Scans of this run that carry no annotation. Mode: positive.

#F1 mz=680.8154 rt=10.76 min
117.0948 85%
175.1373 67%
433.2803 73%
447.2951 91%
491.3197 61%
505.3364 77%
563.3788 67%
607.4047 61%
621.4205 66%
665.4454 63%
677.4594 89%
677.7966 100%
678.1318 61%
678.4593 71%

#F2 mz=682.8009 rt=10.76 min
389.2538 7%
431.2837 8%
433.2786 7%
438.2903 7%
447.2952 9%
460.3035 7%
467.3102 7%
489.3240 7%
505.3370 7%
563.3765 7%
621.4189 8%
665.4466 7%
679.4595 9%
682.8024 100%

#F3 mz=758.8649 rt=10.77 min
117.0947 95%
157.1263 46%
175.1367 92%
233.1780 49%
447.2945 57%
490.3161 48%
505.3358 49%
563.3771 45%
679.4609 49%
737.5034 47%
755.1717 64%
755.5079 100%
755.8442 90%
756.1801 62%

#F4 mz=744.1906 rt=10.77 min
99.0848 20%
115.0798 19%
117.0950 42%
157.1263 18%
175.1365 37%
233.1773 20%
447.2935 23%
505.3380 18%
563.3773 19%
679.4614 18%
740.8327 85%
741.1699 100%
741.5035 71%
741.8369 41%

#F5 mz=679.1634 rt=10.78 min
117.0951 79%
389.2534 82%
402.2618 64%
431.2806 80%
433.2787 78%
438.2913 64%
447.2951 89%
467.3117 64%
489.3252 70%
505.3357 75%
563.3774 79%
621.4189 76%
665.4453 76%
677.4615 100%

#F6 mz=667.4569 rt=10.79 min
117.0949 7%
380.2495 6%
389.2535 9%
409.2689 9%
438.2924 10%
447.2951 12%
467.3133 9%
496.3330 7%
505.3367 11%
563.3793 8%
621.4193 10%
648.1095 8%
648.4429 8%
667.4572 100%

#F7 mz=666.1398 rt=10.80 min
117.0948 22%
380.2506 17%
389.2544 23%
409.2703 21%
438.2896 22%
447.2952 33%
467.3109 17%
505.3376 27%
563.3776 25%
621.4181 27%
662.7858 71%
663.1212 100%
663.4551 61%
663.7905 33%

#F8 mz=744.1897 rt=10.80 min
117.0950 86%
157.1267 45%
175.1374 73%
389.2531 41%
447.2936 45%
505.3367 40%
563.3760 40%
621.4191 55%
679.4619 41%
737.5018 45%
740.4947 40%
740.8346 98%
741.1710 100%
741.5040 92%

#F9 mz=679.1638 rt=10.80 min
117.0950 91%
175.1371 67%
389.2531 80%
409.2706 68%
431.2829 76%
433.2797 74%
447.2948 100%
460.3041 71%
489.3241 68%
505.3362 83%
607.4050 66%
621.4189 77%
665.4470 80%
677.4625 72%

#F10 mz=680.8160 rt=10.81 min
117.0950 91%
175.1368 58%
389.2537 82%
431.2838 66%
433.2807 82%
438.2914 66%
447.2953 100%
460.3041 62%
491.3209 77%
505.3362 81%
563.3771 77%
607.4043 69%
621.4198 84%
665.4457 78%

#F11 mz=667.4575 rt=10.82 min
117.0951 6%
175.1372 4%
380.2498 7%
389.2538 9%
409.2698 8%
438.2906 8%
447.2955 11%
467.3109 8%
496.3328 6%
505.3369 11%
525.3535 5%
563.3776 9%
621.4190 10%
667.4574 100%

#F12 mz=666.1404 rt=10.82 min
117.0948 57%
175.1370 45%
389.2533 77%
409.2698 59%
438.2913 63%
447.2953 100%
467.3106 65%
496.3325 47%
505.3372 100%
563.3782 78%
621.4208 90%
662.7869 66%
663.1202 98%
663.4553 61%

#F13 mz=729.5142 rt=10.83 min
117.0951 41%
157.1276 23%
175.1369 37%
389.2534 22%
447.2945 32%
475.3088 26%
505.3358 28%
533.3511 22%
621.4216 26%
679.4621 24%
726.1610 78%
726.4940 100%
726.8304 63%
727.1674 27%

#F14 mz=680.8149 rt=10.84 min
117.0948 89%
175.1366 73%
389.2534 84%
431.2813 66%
433.2796 80%
438.2899 66%
447.2945 100%
460.3046 80%
491.3211 71%
505.3359 95%
563.3774 85%
607.4027 73%
621.4191 85%
665.4457 90%

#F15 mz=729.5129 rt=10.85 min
117.0949 86%
157.1255 40%
175.1371 59%
389.2525 48%
446.2887 43%
447.2946 45%
475.3062 42%
505.3367 48%
563.3759 44%
621.4202 53%
679.4636 44%
726.1600 72%
726.4927 100%
726.8289 55%

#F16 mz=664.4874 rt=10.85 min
117.0949 50%
175.1371 41%
380.2487 49%
389.2533 71%
409.2700 70%
438.2899 74%
447.2946 100%
467.3107 63%
467.8127 36%
496.3330 54%
505.3355 76%
525.3523 39%
563.3770 78%
621.4175 76%

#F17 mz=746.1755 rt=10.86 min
117.0953 6%
409.2698 6%
438.2888 5%
439.2788 8%
447.2947 8%
467.3092 5%
468.3033 8%
497.3217 6%
505.3345 5%
526.3419 6%
555.3648 5%
679.4606 6%
737.5013 6%
746.1759 100%

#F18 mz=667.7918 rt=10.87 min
117.0951 4%
380.2491 4%
389.2537 7%
409.2704 7%
438.2912 7%
438.7914 3%
447.2952 9%
467.3115 7%
496.3328 6%
505.3365 8%
525.3537 4%
563.3785 7%
621.4195 8%
667.7921 100%

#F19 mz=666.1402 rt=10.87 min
117.0950 55%
175.1371 44%
380.2482 45%
389.2535 77%
409.2702 64%
438.2900 69%
447.2947 100%
467.3112 64%
496.3320 54%
505.3371 91%
525.3519 35%
563.3774 79%
621.4203 92%
622.4231 32%

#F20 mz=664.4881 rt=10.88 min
117.0951 48%
175.1367 41%
380.2486 52%
389.2534 79%
409.2695 73%
438.2906 76%
438.7918 37%
447.2952 100%
467.3113 76%
496.3328 57%
505.3366 88%
525.3544 46%
563.3781 84%
621.4200 100%

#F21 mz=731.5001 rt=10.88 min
117.0952 7%
175.1369 5%
389.2509 5%
417.2679 6%
438.2910 5%
446.2874 6%
447.2943 7%
475.3084 7%
504.3307 5%
505.3356 6%
563.3773 6%
621.4189 5%
679.4606 5%
731.5004 100%

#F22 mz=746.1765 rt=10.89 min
117.0948 6%
389.2528 6%
409.2680 6%
439.2809 7%
447.2939 7%
468.3015 6%
497.3231 8%
505.3352 7%
526.3438 7%
563.3776 6%
621.4197 5%
679.4631 6%
737.5021 6%
746.1767 100%

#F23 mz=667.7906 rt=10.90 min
117.0947 5%
380.2481 5%
389.2529 7%
409.2693 6%
438.2895 7%
447.2940 9%
467.3102 6%
467.8123 3%
496.3316 5%
505.3358 7%
525.3517 4%
563.3767 7%
621.4198 8%
667.7908 100%

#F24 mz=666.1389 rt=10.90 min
117.0947 48%
175.1364 42%
380.2478 41%
389.2522 74%
409.2691 66%
438.2897 65%
447.2938 100%
467.3109 57%
467.8128 30%
496.3313 46%
505.3364 86%
525.3528 32%
563.3771 84%
621.4187 81%

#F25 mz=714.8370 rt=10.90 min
117.0948 58%
175.1363 53%
447.2946 66%
453.2964 60%
477.3044 47%
505.3358 52%
563.3776 52%
621.4171 51%
651.4330 48%
679.4599 47%
709.4692 60%
711.4808 90%
711.8165 100%
712.1533 66%

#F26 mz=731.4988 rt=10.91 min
117.0946 6%
175.1367 5%
389.2512 5%
438.2903 5%
446.2879 6%
447.2936 6%
467.3092 5%
475.3085 6%
504.3283 6%
505.3342 6%
563.3763 5%
621.4183 5%
679.4611 6%
731.4996 100%

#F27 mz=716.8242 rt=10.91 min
117.0946 6%
389.2534 6%
395.2527 7%
424.2752 7%
438.2898 7%
447.2940 8%
453.2940 7%
467.3099 6%
482.3156 7%
505.3349 6%
511.3380 6%
621.4180 6%
679.4603 7%
716.8241 100%

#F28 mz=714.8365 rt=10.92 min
117.0948 100%
175.1366 72%
389.2540 70%
424.2743 70%
447.2933 90%
453.2943 82%
505.3353 76%
563.3786 67%
621.4185 71%
651.4286 69%
679.4585 79%
709.4688 72%
711.4804 74%
711.8171 90%

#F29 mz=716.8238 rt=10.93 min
117.0951 6%
389.2524 5%
395.2528 6%
419.2635 5%
424.2738 7%
438.2893 6%
447.2937 7%
453.2947 7%
482.3168 8%
511.3367 6%
563.3782 5%
679.4596 6%
709.4714 6%
716.8241 100%

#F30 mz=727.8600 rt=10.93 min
117.0946 99%
175.1361 77%
389.2514 71%
417.2679 72%
438.2895 79%
446.2880 77%
447.2944 100%
475.3075 67%
504.3271 68%
505.3338 69%
563.3768 76%
621.4192 77%
679.4620 79%
725.4896 71%

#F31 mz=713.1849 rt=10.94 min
117.0947 99%
175.1358 85%
389.2520 88%
419.2628 82%
424.2742 91%
438.2887 93%
447.2934 100%
453.2953 89%
482.3154 89%
505.3360 83%
621.4175 83%
651.4272 79%
679.4587 99%
709.4706 83%

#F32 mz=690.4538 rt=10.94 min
117.0948 7%
447.2928 4%
667.4568 81%
667.7910 100%
668.1255 68%
668.4595 32%
668.7925 12%
671.4504 5%
686.8009 17%
687.1376 32%
687.4714 29%
687.8069 11%
688.1407 5%
688.4704 5%

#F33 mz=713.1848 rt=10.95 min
117.0953 100%
389.2533 69%
438.2912 71%
447.2951 86%
453.2960 80%
467.3130 70%
482.3151 79%
505.3347 67%
511.3376 73%
563.3789 67%
621.4191 79%
651.4290 67%
679.4619 77%
709.4716 74%

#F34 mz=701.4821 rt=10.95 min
117.0942 7%
389.2536 7%
409.2704 6%
438.2906 7%
447.2959 8%
467.3104 6%
491.3200 6%
505.3344 7%
563.3793 7%
621.4188 7%
679.4601 6%
682.1339 12%
682.4672 12%
701.4805 100%

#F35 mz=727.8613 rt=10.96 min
117.0948 91%
175.1367 70%
389.2529 80%
409.2715 63%
446.2881 71%
447.2947 100%
475.3074 72%
504.3292 74%
505.3348 92%
563.3765 82%
621.4192 75%
679.4617 77%
701.8137 75%
725.4884 73%

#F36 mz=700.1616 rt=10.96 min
117.0954 37%
175.1369 26%
447.2944 32%
460.3048 24%
491.3213 24%
563.3766 22%
621.4210 26%
665.4490 22%
679.4625 29%
682.1328 22%
696.8077 80%
697.1428 100%
697.4767 69%
697.8131 30%

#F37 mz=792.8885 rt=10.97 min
99.0844 53%
115.0789 46%
117.0947 87%
175.1368 100%
233.1780 45%
447.2946 44%
505.3363 38%
570.3688 39%
621.4225 41%
679.4580 42%
737.5026 44%
789.1967 39%
789.5297 53%
789.8666 50%

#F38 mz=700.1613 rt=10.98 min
117.0948 76%
175.1368 42%
389.2543 50%
431.2824 40%
447.2939 57%
489.3237 42%
505.3354 46%
563.3764 46%
621.4186 44%
665.4440 40%
679.4607 46%
696.8083 66%
697.1432 100%
697.4749 72%

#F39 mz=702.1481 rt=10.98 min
117.0952 10%
402.2603 8%
409.2686 7%
431.2820 8%
438.2903 8%
447.2940 9%
460.3028 10%
489.3235 8%
496.3309 7%
505.3361 8%
607.4041 7%
679.4609 7%
682.4662 7%
702.1481 100%

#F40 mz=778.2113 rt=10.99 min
99.0838 55%
117.0947 81%
157.1247 56%
175.1363 77%
233.1769 44%
389.2529 37%
447.2930 38%
490.3136 39%
505.3371 38%
679.4595 40%
774.5189 40%
774.8557 100%
775.1892 93%
775.5251 53%

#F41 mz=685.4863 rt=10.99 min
447.2946 5%
621.4146 4%
667.4556 13%
667.7913 12%
668.1259 5%
679.4607 4%
681.9510 5%
682.1333 56%
682.2047 8%
682.4656 100%
682.7064 5%
682.8010 54%
683.1359 28%
683.4692 10%

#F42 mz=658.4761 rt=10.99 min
117.0953 83%
175.1370 72%
380.2490 49%
389.2506 73%
409.2698 71%
438.2890 84%
447.2943 100%
467.3126 69%
505.3371 73%
621.4210 58%
655.4446 75%
655.6987 99%
655.9460 92%
656.1958 61%

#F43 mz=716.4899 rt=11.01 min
117.0950 4%
419.2635 3%
424.2747 4%
438.2917 4%
447.2952 4%
453.2950 5%
482.3165 4%
505.3365 4%
511.3374 4%
563.3772 4%
621.4183 3%
679.4594 4%
709.4695 4%
716.4902 100%

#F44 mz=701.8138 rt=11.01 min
117.0947 5%
402.2616 4%
409.2695 5%
431.2821 5%
438.2895 5%
447.2942 6%
460.3032 5%
467.3111 4%
489.3227 5%
505.3353 5%
563.3760 4%
665.4448 4%
679.4619 5%
701.8141 100%

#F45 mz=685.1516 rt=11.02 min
117.0949 13%
409.2700 13%
447.2943 15%
467.3116 13%
505.3347 13%
563.3775 13%
621.4171 14%
667.4581 14%
679.4620 15%
682.1329 88%
682.2014 14%
682.4657 100%
682.8008 64%
683.1348 32%

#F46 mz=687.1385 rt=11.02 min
389.2531 8%
409.2690 9%
438.2891 11%
447.2942 11%
467.3127 9%
496.3307 8%
505.3362 9%
563.3774 7%
621.4192 9%
667.4570 12%
667.7935 14%
668.1251 8%
679.4604 10%
687.1389 100%

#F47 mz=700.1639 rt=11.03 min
117.0949 100%
175.1366 73%
389.2533 82%
431.2835 81%
433.2794 75%
438.2932 72%
447.2953 100%
460.3042 76%
489.3248 69%
505.3367 84%
563.3786 87%
621.4211 69%
665.4468 82%
679.4626 83%

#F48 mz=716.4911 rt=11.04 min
117.0953 5%
389.2547 3%
424.2739 4%
438.2910 4%
447.2957 5%
453.2962 5%
467.3127 3%
482.3177 4%
505.3361 4%
563.3784 4%
621.4214 4%
679.4634 4%
709.4706 3%
716.4916 100%

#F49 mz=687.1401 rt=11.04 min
117.0952 6%
389.2541 8%
409.2699 9%
438.2908 9%
447.2950 10%
467.3115 8%
496.3335 7%
505.3369 8%
563.3784 7%
621.4213 9%
667.4589 7%
667.7928 6%
679.4622 10%
687.1405 100%

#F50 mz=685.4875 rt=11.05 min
117.0949 28%
389.2538 33%
409.2701 30%
438.2898 32%
447.2950 45%
467.3114 27%
505.3366 38%
563.3770 35%
621.4206 34%
679.4612 44%
682.1333 57%
682.4666 100%
682.8024 50%
683.1356 28%

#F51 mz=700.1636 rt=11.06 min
117.0950 100%
175.1370 72%
389.2538 78%
431.2830 82%
433.2802 82%
447.2970 96%
460.3036 79%
489.3235 72%
491.3221 79%
505.3363 81%
563.3802 78%
621.4200 83%
665.4464 80%
679.4620 99%

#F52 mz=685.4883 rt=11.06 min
117.0950 48%
380.2500 45%
389.2535 62%
409.2708 55%
438.2915 65%
447.2953 88%
467.3124 56%
496.3333 49%
505.3370 85%
563.3784 64%
621.4213 77%
679.4623 82%
682.4677 100%
682.8031 51%

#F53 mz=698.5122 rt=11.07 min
117.0952 86%
389.2541 83%
402.2625 79%
409.2712 83%
431.2836 85%
438.2922 85%
447.2958 100%
460.3052 83%
467.3125 79%
489.3236 85%
505.3370 79%
621.4211 78%
679.4615 92%
696.7164 90%

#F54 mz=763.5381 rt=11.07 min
117.0958 100%
157.1256 43%
175.1375 64%
389.2537 44%
438.2926 48%
439.2844 48%
447.2943 53%
468.3028 46%
497.3235 51%
526.3434 47%
679.4605 46%
737.5032 63%
760.1858 60%
760.5181 47%

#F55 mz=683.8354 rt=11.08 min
117.0956 57%
380.2500 54%
389.2545 77%
409.2708 81%
438.2914 94%
447.2963 100%
467.3128 78%
496.3338 64%
505.3368 77%
525.3542 53%
563.3802 73%
621.4205 89%
679.4633 99%
682.1352 65%

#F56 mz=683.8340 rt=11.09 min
117.0947 55%
175.1366 42%
380.2486 52%
389.2530 72%
409.2695 76%
438.2900 86%
447.2941 100%
467.3107 78%
496.3312 71%
505.3361 82%
525.3516 44%
563.3776 75%
621.4191 78%
679.4612 97%

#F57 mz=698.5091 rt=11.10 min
117.0951 76%
431.2820 83%
433.2779 73%
438.2915 74%
447.2942 94%
460.3017 74%
467.3108 70%
489.3226 87%
491.3212 73%
505.3363 79%
621.4191 79%
679.4617 82%
696.7147 100%
696.9649 81%

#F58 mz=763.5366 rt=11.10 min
117.0949 95%
157.1258 56%
175.1358 100%
233.1776 55%
409.2713 72%
438.2888 63%
439.2800 72%
447.2943 78%
468.3011 79%
497.3235 59%
505.3340 61%
679.4598 68%
737.5043 80%
760.1784 56%

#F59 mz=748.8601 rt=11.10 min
117.0943 100%
175.1369 89%
417.2682 64%
438.2897 59%
446.2876 69%
447.2934 78%
475.3087 76%
505.3357 72%
621.4185 61%
679.4634 72%
737.5021 74%
745.5054 72%
745.8425 87%
746.1745 70%

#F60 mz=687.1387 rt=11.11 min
117.0953 5%
380.2487 5%
389.2533 6%
409.2694 7%
438.2899 7%
447.2949 8%
467.3110 7%
496.3311 6%
505.3361 6%
525.3521 5%
563.3771 6%
621.4190 7%
679.4610 8%
687.1385 100%

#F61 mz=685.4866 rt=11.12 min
117.0951 57%
175.1363 51%
380.2480 50%
389.2526 72%
409.2701 71%
438.2896 75%
447.2945 100%
467.3105 70%
496.3316 55%
505.3363 86%
525.3533 40%
563.3776 81%
621.4189 85%
679.4605 99%

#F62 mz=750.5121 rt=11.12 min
117.0950 5%
175.1366 4%
409.2682 4%
417.2663 4%
438.2897 4%
446.2868 5%
447.2945 4%
475.3085 4%
504.3283 4%
505.3346 4%
533.3493 4%
621.4190 4%
679.4606 4%
750.5128 100%

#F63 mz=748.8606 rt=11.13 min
117.0950 100%
175.1369 65%
389.2520 55%
417.2665 57%
446.2875 61%
447.2937 60%
475.3103 58%
504.3287 49%
505.3354 58%
621.4202 56%
679.4601 66%
695.4549 51%
737.5039 53%
745.8376 51%

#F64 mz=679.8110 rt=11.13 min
117.0947 72%
175.1363 54%
233.1775 36%
380.2487 45%
389.2530 70%
409.2692 54%
438.2901 68%
447.2945 100%
467.3111 67%
496.3326 56%
505.3358 90%
525.3548 34%
563.3770 74%
621.4185 78%

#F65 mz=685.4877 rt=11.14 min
117.0950 60%
175.1369 44%
380.2498 47%
389.2535 71%
409.2696 63%
438.2898 80%
447.2952 96%
467.3116 75%
496.3323 60%
505.3362 82%
525.3528 46%
563.3779 81%
621.4197 93%
679.4617 100%

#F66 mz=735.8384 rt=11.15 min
117.0955 6%
175.1369 4%
409.2709 5%
424.2759 6%
438.2918 5%
447.2936 6%
453.2986 5%
467.3125 4%
482.3176 6%
505.3375 4%
511.3370 5%
679.4592 4%
687.1397 5%
735.8389 100%

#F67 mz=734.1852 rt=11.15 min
117.0946 62%
175.1370 56%
424.2773 43%
438.2924 47%
447.2945 50%
482.3169 45%
621.4191 43%
679.4616 46%
686.8044 44%
687.1403 55%
709.4727 41%
730.8325 70%
731.1664 100%
731.5018 61%

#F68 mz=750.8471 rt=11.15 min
117.0952 6%
438.2902 6%
446.2881 6%
447.2934 6%
467.3116 5%
475.3085 6%
504.3283 6%
505.3366 5%
533.3493 5%
563.3768 5%
621.4197 5%
679.4633 5%
737.5033 5%
750.8486 100%

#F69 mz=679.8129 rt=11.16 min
117.0950 78%
175.1369 58%
233.1783 38%
380.2486 44%
389.2529 82%
409.2706 64%
438.2906 72%
447.2950 99%
467.3114 65%
496.3328 54%
505.3367 100%
525.3539 40%
563.3774 83%
621.4203 76%

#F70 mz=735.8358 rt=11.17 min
117.0946 5%
409.2668 4%
419.2613 4%
424.2733 5%
438.2896 5%
447.2938 5%
453.2935 5%
467.3094 4%
482.3153 6%
496.3300 4%
511.3367 5%
621.4169 4%
679.4594 4%
735.8358 100%

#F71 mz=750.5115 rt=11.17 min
117.0949 4%
175.1366 4%
417.2661 4%
438.2892 4%
446.2869 4%
447.2929 5%
467.3098 3%
475.3080 4%
504.3278 4%
505.3352 5%
563.3760 4%
679.4601 4%
737.5020 4%
750.5118 100%

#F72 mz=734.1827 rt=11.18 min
117.0949 100%
175.1362 87%
389.2528 66%
438.2888 66%
447.2949 83%
453.2950 81%
477.3052 69%
505.3343 67%
511.3387 64%
563.3763 64%
679.4608 84%
686.8028 68%
687.1364 76%
731.1635 69%

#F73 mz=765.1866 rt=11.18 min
117.0946 4%
175.1362 4%
389.2507 4%
409.2679 5%
438.2895 4%
439.2808 4%
447.2944 4%
468.3000 5%
497.3233 5%
505.3345 4%
563.3764 4%
621.4189 4%
737.4999 4%
765.1875 100%

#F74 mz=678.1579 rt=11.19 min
117.0946 61%
175.1358 50%
389.2521 46%
409.2686 51%
438.2872 65%
447.2931 69%
467.3099 55%
496.3318 48%
505.3367 61%
563.3766 53%
621.4178 46%
674.6994 100%
674.9493 98%
675.2015 68%

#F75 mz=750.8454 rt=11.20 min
117.0949 7%
388.2458 6%
409.2685 6%
417.2657 6%
438.2899 6%
446.2867 6%
447.2924 6%
467.3098 6%
475.3074 7%
504.3270 6%
533.3482 6%
679.4604 5%
737.5010 6%
750.8463 100%

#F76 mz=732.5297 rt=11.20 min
117.0945 86%
175.1358 75%
395.2528 71%
409.2693 74%
419.2615 74%
424.2741 91%
438.2890 75%
447.2942 82%
453.2962 94%
467.3100 79%
482.3147 100%
496.3309 69%
511.3367 76%
679.4584 71%

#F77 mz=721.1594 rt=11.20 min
117.0948 6%
409.2706 5%
431.2811 5%
438.2884 5%
447.2933 5%
460.3024 5%
467.3117 4%
489.3254 4%
563.3744 4%
621.4178 4%
701.4791 12%
701.8109 12%
702.1481 6%
721.1612 100%

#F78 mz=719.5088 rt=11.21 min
117.0947 19%
175.1362 19%
431.2808 18%
447.2954 22%
467.3122 18%
505.3324 18%
621.4188 19%
701.4785 27%
701.8118 20%
716.1541 65%
716.4888 100%
716.8251 71%
717.1570 38%
717.4913 18%

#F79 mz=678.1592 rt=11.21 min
117.0948 42%
175.1359 33%
380.2484 31%
389.2524 39%
409.2679 33%
438.2882 33%
447.2934 49%
467.3088 38%
496.3308 32%
505.3348 34%
563.3755 33%
674.6992 100%
674.9504 94%
675.2004 52%

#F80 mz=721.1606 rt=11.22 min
117.0944 8%
389.2513 5%
402.2629 5%
409.2686 4%
431.2817 6%
433.2790 5%
438.2909 5%
447.2935 6%
460.3043 6%
467.3119 5%
489.3219 5%
701.4808 6%
701.8135 6%
721.1622 100%

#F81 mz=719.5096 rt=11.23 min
117.0952 54%
175.1360 45%
402.2631 39%
431.2824 44%
447.2955 38%
460.3039 40%
467.3101 40%
505.3363 44%
679.4597 39%
701.4799 39%
716.1559 91%
716.4893 100%
716.8246 77%
717.1586 38%

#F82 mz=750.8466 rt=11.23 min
117.0948 6%
389.2532 5%
417.2661 5%
438.2874 6%
446.2880 6%
447.2925 5%
467.3092 6%
475.3092 7%
504.3312 6%
505.3336 6%
533.3493 6%
621.4205 5%
737.4984 5%
750.8477 100%

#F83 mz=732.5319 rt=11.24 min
117.0949 100%
175.1361 84%
389.2529 82%
409.2693 76%
424.2757 97%
438.2908 81%
447.2942 85%
453.2955 90%
467.3108 84%
482.3162 86%
496.3317 71%
621.4191 73%
679.4606 72%
709.4714 74%

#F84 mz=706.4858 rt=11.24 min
389.2535 9%
438.2885 12%
447.2956 10%
467.3091 11%
496.3308 10%
505.3369 9%
679.4611 9%
686.8057 51%
687.1390 50%
687.4741 30%
687.8092 11%
702.8186 9%
703.4827 9%
706.4867 100%

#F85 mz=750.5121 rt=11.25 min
117.0949 5%
175.1359 4%
409.2702 4%
438.2897 4%
446.2883 5%
447.2944 4%
467.3092 4%
475.3082 5%
496.3313 4%
504.3303 4%
563.3789 4%
679.4609 4%
737.5057 4%
750.5135 100%

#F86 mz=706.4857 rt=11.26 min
389.2540 7%
409.2681 9%
438.2899 10%
447.2936 10%
467.3119 9%
496.3321 8%
505.3345 8%
621.4219 7%
679.4597 8%
686.8062 29%
687.1395 34%
687.4738 19%
687.8080 8%
706.4858 100%

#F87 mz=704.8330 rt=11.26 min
389.2514 9%
409.2711 8%
438.2881 9%
447.2933 9%
467.3107 9%
679.4617 9%
686.8032 23%
687.1403 19%
687.4716 10%
701.4793 63%
701.8148 100%
702.1488 67%
702.4827 34%
702.8161 11%

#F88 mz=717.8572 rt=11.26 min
117.0950 87%
175.1365 73%
402.2616 85%
409.2689 86%
431.2821 74%
433.2775 74%
438.2885 88%
447.2946 100%
460.3034 77%
467.3108 81%
489.3242 80%
496.3331 78%
505.3351 76%
679.4604 85%

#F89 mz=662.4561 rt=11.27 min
117.0947 63%
175.1367 51%
446.2853 49%
447.2897 51%
496.3283 51%
504.3329 43%
505.3249 51%
554.3715 41%
621.4123 43%
659.2014 50%
659.6938 57%
659.9366 71%
660.1869 100%
660.4396 79%

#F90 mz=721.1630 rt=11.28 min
117.0956 5%
409.2706 4%
431.2841 5%
433.2803 4%
438.2899 5%
447.2959 5%
460.3045 5%
467.3112 5%
489.3241 5%
505.3375 4%
621.4203 4%
665.4449 4%
679.4633 4%
721.1638 100%

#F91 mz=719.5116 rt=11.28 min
117.0952 100%
175.1368 85%
389.2538 75%
431.2828 92%
433.2797 94%
438.2906 78%
447.2946 95%
460.3042 74%
467.3132 79%
489.3252 82%
491.3205 75%
505.3357 82%
665.4438 77%
679.4641 94%

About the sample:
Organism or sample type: Mus musculus
Acquired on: impact
Sample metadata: treatment: Trypanosoma cruzi infection (CL+Luc); infection phase: post; time: day 14 post-infection; extract: 50% methanol; method: LC-MS C18 positive ESI, maXis Impact; health: Chagas disease (infected); latitude and longitude as deposited: 32.84 N, 117.26 W; material: feces
Keywords: Chagas, fecal, Trypanosoma cruzi
